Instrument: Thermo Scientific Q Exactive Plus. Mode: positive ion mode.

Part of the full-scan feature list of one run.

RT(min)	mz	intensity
10.76	497.7207	6.0e5
10.76	599.1250	5.8e5
10.76	594.3640	5.7e5
10.76	480.0926	5.6e5
10.76	483.4979	5.2e5
10.76	483.8992	5.0e5
10.76	589.8597	4.9e5
10.76	480.4938	4.9e5
10.76	493.7137	4.8e5
10.76	585.6032	4.5e5
10.76	486.9033	4.5e5
10.76	581.5969	4.3e5
10.76	490.3083	4.3e5
10.76	590.1102	4.3e5
10.76	487.1038	4.3e5
10.76	585.8544	4.2e5
10.76	609.1295	4.2e5
10.76	581.3497	4.2e5
10.76	579.8534	4.1e5
10.76	604.8731	4.1e5
10.77	598.6230	1.7e6
10.79	442.3166	8.2e5
10.79	371.2584	7.3e5
10.79	250.1441	4.3e5
10.79	389.2688	3.9e5
10.80	628.1477	2.9e6
10.80	627.8969	2.3e6
10.80	506.1250	1.6e6
10.80	615.3785	1.3e6
10.80	505.9243	1.3e6
10.80	609.6297	1.3e6
10.80	506.3256	1.2e6
10.80	623.8913	1.2e6
10.80	619.6347	1.1e6
10.80	609.3794	1.1e6
10.80	611.1213	1.1e6
10.80	615.1272	9.9e5
10.80	623.6404	9.7e5
10.80	619.3842	9.6e5
10.80	610.8703	9.2e5
10.80	635.0607	8.5e5
10.80	492.5037	8.1e5
10.80	489.0986	7.8e5
10.80	502.7198	6.8e5
10.80	492.3027	6.7e5
10.80	488.8979	6.6e5
10.80	502.5188	6.5e5
10.80	499.3143	6.3e5
10.80	492.7045	5.8e5
10.80	495.9089	5.5e5
10.80	495.7086	5.4e5
10.80	499.5151	5.4e5
10.80	600.8664	5.3e5
10.80	489.2995	5.2e5
10.80	499.1139	5.1e5
10.80	506.5261	5.1e5
10.80	496.1099	5.0e5
10.80	596.8604	5.0e5
10.80	605.3740	4.9e5
10.80	605.1224	4.8e5
10.80	601.1167	4.8e5
10.80	629.3857	4.2e5
10.80	596.6094	4.2e5
10.80	615.8792	4.2e5
10.80	502.9206	4.2e5
10.81	642.8615	1.1e6
10.81	614.3383	5.5e5
10.81	591.1111	3.9e5
10.83	651.3748	3.1e6
10.83	585.8367	7.7e5
10.83	621.8766	7.4e5
10.83	634.3482	6.7e5
10.84	514.9303	2.3e6
10.84	639.1543	2.0e6
10.84	514.7295	1.9e6
10.84	638.9035	1.7e6
10.84	515.1308	1.7e6
10.84	118.0863	1.6e6
10.84	620.3854	1.2e6
10.84	620.6363	1.1e6
10.84	626.3845	9.6e5
10.84	497.9038	9.2e5
10.84	511.5248	9.1e5
10.84	515.3315	8.9e5
10.84	634.8976	8.8e5
10.84	630.6412	8.4e5
10.84	501.3088	8.2e5
10.84	357.2791	8.1e5
10.84	622.1278	7.8e5
10.84	626.1337	7.7e5
10.84	630.3898	7.5e5
10.84	504.7144	7.5e5
10.84	497.7032	7.4e5
10.84	501.1083	7.3e5
10.84	634.6470	7.2e5
10.84	639.6558	7.2e5
10.84	511.3244	7.0e5
10.84	498.1045	6.9e5
10.84	508.1197	6.7e5
10.84	507.9189	6.4e5
10.84	511.7258	6.3e5
10.84	504.5138	6.1e5
10.84	501.5097	5.7e5
10.84	434.2575	5.4e5
10.84	504.9151	5.4e5
10.84	649.7360	5.2e5
10.84	616.3800	5.1e5
10.84	612.1234	4.5e5
10.84	508.3209	4.0e5
10.85	492.0615	5.6e5
10.85	491.8108	5.2e5
10.87	523.7353	2.5e6
10.87	523.9359	2.0e6
10.87	523.5347	1.9e6
10.87	650.1608	1.6e6
10.87	649.9098	1.2e6
10.87	524.1364	1.1e6
10.87	490.3528	1.1e6
10.87	506.7091	1.0e6
10.87	513.5196	8.6e5
10.87	633.1342	7.6e5
10.87	506.5084	7.6e5
10.87	510.3144	7.5e5
10.87	506.9097	7.4e5
10.87	520.5307	7.0e5
10.87	520.1294	6.9e5
10.87	513.3188	6.4e5
10.87	632.8828	5.9e5
10.87	650.6622	5.9e5
10.87	641.3966	5.4e5
10.87	524.3372	4.2e5
10.87	507.1103	3.9e5
10.88	673.3878	3.1e6
10.88	664.8745	1.1e6
10.88	549.3434	1.1e6
10.88	510.1143	1.0e6
10.88	631.6427	1.0e6
10.88	520.3302	9.9e5
10.88	631.3920	8.4e5
10.88	637.3911	8.3e5
10.88	509.9135	7.8e5
10.88	516.9247	7.6e5
10.88	645.9043	6.7e5
10.88	516.7241	6.5e5
10.88	641.6478	6.2e5
10.88	513.7202	6.1e5
10.88	637.1404	6.0e5
10.88	645.6534	5.9e5
10.88	656.3611	5.9e5
10.88	636.3515	5.5e5
10.88	517.1256	5.4e5
10.88	506.2600	4.9e5
10.88	614.3646	4.9e5
10.88	627.3867	3.9e5
10.89	607.3487	1.4e6
10.89	250.1124	8.9e5
10.89	502.8170	6.8e5
10.89	503.0679	6.7e5
10.89	598.8355	5.5e5
10.89	664.7459	4.2e5
10.91	532.5405	3.3e6
10.91	532.7410	2.3e6
10.91	532.3399	2.0e6
10.91	661.1672	1.4e6
10.91	532.9417	1.2e6
10.91	518.9194	1.1e6
10.91	529.1351	9.5e5
10.91	660.9165	9.3e5
10.91	642.6492	9.3e5
10.91	515.5141	9.0e5
10.91	518.7185	8.9e5
10.91	528.9346	8.9e5
10.91	525.7300	8.7e5
10.91	522.3248	8.2e5
10.91	515.3136	7.6e5
10.91	529.3362	7.6e5
10.91	522.1239	7.6e5
10.91	644.1408	7.6e5
10.91	648.3976	7.3e5
10.91	519.1200	7.2e5
10.91	656.9102	7.0e5
10.91	525.5292	6.9e5
10.91	522.5254	6.8e5
10.91	515.7149	6.7e5
10.91	642.3984	6.6e5
10.91	652.6540	6.4e5
10.91	648.1467	6.2e5
10.91	525.9306	6.0e5
10.91	517.7262	5.8e5
10.91	533.1423	5.4e5
10.91	656.6596	5.2e5
10.91	652.4032	5.0e5
10.91	529.5368	4.7e5
10.91	643.8895	4.7e5
10.91	613.3583	4.6e5
10.91	515.9155	4.5e5
10.91	519.3208	4.4e5
10.92	517.5257	5.7e5
10.92	517.9272	4.4e5
10.92	419.3157	4.2e5
10.93	541.3456	2.9e6
10.93	695.4008	2.8e6
10.93	541.1450	2.2e6
10.93	537.9405	1.1e6
10.93	541.7469	1.1e6
10.93	672.1738	1.0e6
10.93	538.1413	1.0e6
10.93	354.2489	9.3e5
10.93	531.1297	8.9e5
10.93	686.8875	8.8e5
10.93	524.1185	8.3e5
10.93	527.5238	8.1e5
10.93	671.9228	7.6e5
10.93	514.0745	7.5e5
10.93	530.9293	7.1e5
10.93	524.5199	6.9e5
10.93	531.3307	6.8e5
10.93	513.8237	6.7e5
10.93	534.7359	6.0e5
10.93	541.9475	5.1e5
10.93	658.3644	4.8e5
10.93	528.1259	4.7e5
10.93	678.3740	4.5e5
10.93	534.9362	4.0e5
10.95	541.5461	2.1e6
10.95	527.7245	1.2e6
10.95	524.3194	1.1e6
10.95	534.5351	8.7e5
10.95	537.7397	8.0e5
10.95	527.9253	7.8e5
10.95	653.6558	7.4e5
10.95	526.3307	6.7e5
10.95	526.5315	6.6e5
10.95	534.3344	6.3e5
10.95	655.1471	5.8e5
10.95	659.4041	5.7e5
10.95	526.7325	5.5e5
10.95	663.6608	5.4e5
10.95	667.9176	5.2e5
10.95	653.4047	5.0e5
10.95	524.7208	4.5e5
10.95	347.2431	4.5e5
10.95	654.8957	4.5e5
10.95	659.6547	4.3e5
10.96	405.2638	1.4e6
10.96	629.8619	7.2e5
10.96	620.8485	5.2e5
10.97	550.1509	2.7e6
10.97	550.3514	2.1e6
10.97	549.9503	1.8e6
10.97	536.5295	1.3e6
10.97	533.1245	1.2e6
10.97	550.5520	1.0e6
10.97	536.7303	1.0e6
10.97	536.3288	9.9e5
10.97	543.3404	9.6e5
10.97	546.7457	9.5e5
10.97	546.5448	8.7e5
10.97	546.9465	8.6e5
10.97	535.3365	8.5e5
10.97	539.9351	8.4e5
10.97	533.3251	8.2e5
10.97	532.9237	8.0e5
10.97	683.1803	7.3e5
10.97	539.7343	7.1e5
10.97	540.1358	7.0e5
10.97	535.1359	6.5e5
10.97	543.1398	6.4e5
10.97	543.5410	6.4e5
10.97	525.0809	6.0e5
10.97	524.8300	5.9e5
10.97	682.9296	5.8e5
10.97	533.5257	5.8e5
10.97	536.9308	5.6e5
10.97	664.6622	5.2e5
10.97	670.4104	5.0e5
10.97	678.9237	4.8e5
10.97	547.1476	4.8e5
10.97	550.7525	4.4e5
10.97	674.6672	4.2e5
10.97	670.6613	3.9e5
10.97	666.1539	3.9e5
10.99	717.4138	2.4e6
10.99	708.9004	6.1e5
10.99	535.5374	5.8e5
10.99	484.2871	5.1e5
10.99	680.3773	4.8e5
10.99	700.3870	4.0e5
10.99	521.7156	3.9e5
11.00	558.9564	2.9e6
11.00	559.1569	2.1e6
11.00	558.7557	2.0e6
11.00	545.3348	1.1e6
11.00	555.5512	1.1e6
11.00	559.3575	1.1e6
11.00	541.9297	9.5e5
11.00	552.1454	9.4e5
11.00	555.7520	9.2e5
11.00	545.5356	8.8e5
11.00	545.1340	8.8e5
11.00	555.3504	8.5e5
11.00	548.7402	7.8e5
11.00	542.1301	7.5e5
11.00	694.1867	7.4e5
11.00	541.7288	7.3e5
11.00	551.9448	7.2e5
11.00	548.9407	6.0e5
11.00	548.5393	5.9e5
11.00	552.3462	5.9e5
11.00	559.5583	5.4e5
11.00	543.9412	5.3e5
11.00	591.3178	5.2e5
11.00	555.9526	5.0e5
11.00	693.9357	4.9e5
11.00	675.6686	4.7e5
11.00	545.7362	4.7e5
11.00	440.2613	4.7e5
11.00	542.3311	4.2e5
11.00	549.1414	4.2e5
11.00	685.6736	4.0e5
11.02	651.3746	1.0e6
11.02	536.0875	7.5e5
11.02	544.1418	7.3e5
11.02	535.8365	6.6e5
11.02	544.3428	5.6e5
11.02	550.2858	4.3e5
11.03	567.7616	3.1e6
11.03	567.9621	2.4e6
11.03	567.5609	2.3e6
11.03	568.1629	1.2e6
11.03	564.3563	1.1e6
11.03	564.5571	9.6e5
11.03	554.1403	9.4e5
11.03	550.7348	9.4e5
11.03	202.2166	8.6e5
11.03	557.5458	8.3e5
11.03	564.1554	8.2e5
11.03	560.9511	8.0e5
11.03	553.9393	7.8e5
11.03	550.9354	7.5e5
11.03	561.1517	7.3e5
11.03	554.3407	7.2e5
11.03	557.3452	6.6e5
11.03	552.7464	6.6e5
11.03	557.7465	6.5e5
11.03	550.5340	6.4e5
11.03	560.7503	6.1e5
11.03	568.3631	6.0e5
11.03	705.1935	5.9e5
11.03	564.7581	5.2e5
11.03	554.5417	5.0e5
11.03	704.9423	4.9e5
11.04	498.9629	1.7e6
11.04	739.4269	1.6e6
11.04	552.9469	8.2e5
11.04	303.0866	7.3e5
11.04	553.1478	7.1e5
11.04	493.2872	5.3e5
11.04	487.6117	5.2e5
11.04	730.9138	4.8e5
11.04	551.1365	4.8e5
11.04	702.3905	4.8e5
11.04	481.9361	4.3e5
11.06	576.5669	3.3e6
11.06	316.1547	2.8e6
11.06	576.7676	2.6e6
11.06	576.3664	2.3e6
11.06	576.9682	1.5e6
11.06	562.9457	1.1e6
11.06	559.5404	9.8e5
11.06	562.7447	9.7e5
11.06	566.3511	9.5e5
11.06	573.3626	9.4e5
11.06	573.1620	9.2e5
11.06	563.1464	8.8e5
11.06	454.9368	8.8e5
11.06	547.0939	8.8e5
11.06	569.7563	8.7e5
11.06	559.7410	8.5e5
11.06	572.9608	8.3e5
11.06	566.5518	8.1e5
11.06	546.8433	8.1e5
11.06	569.9569	7.9e5
11.06	281.1175	7.6e5
11.06	559.3393	7.2e5
11.06	569.5555	6.5e5
11.06	573.5635	6.1e5
11.06	577.1691	5.8e5
11.06	716.2002	5.3e5
11.06	566.1503	5.1e5
11.06	559.9421	4.9e5
11.06	563.3475	4.6e5
11.06	570.1573	4.5e5
11.06	321.1100	4.4e5
11.06	715.9482	4.0e5
11.06	566.7527	3.9e5
11.07	561.7527	1.0e6
11.07	442.3167	1.0e6
11.07	673.3882	8.6e5
11.07	561.5520	8.0e5
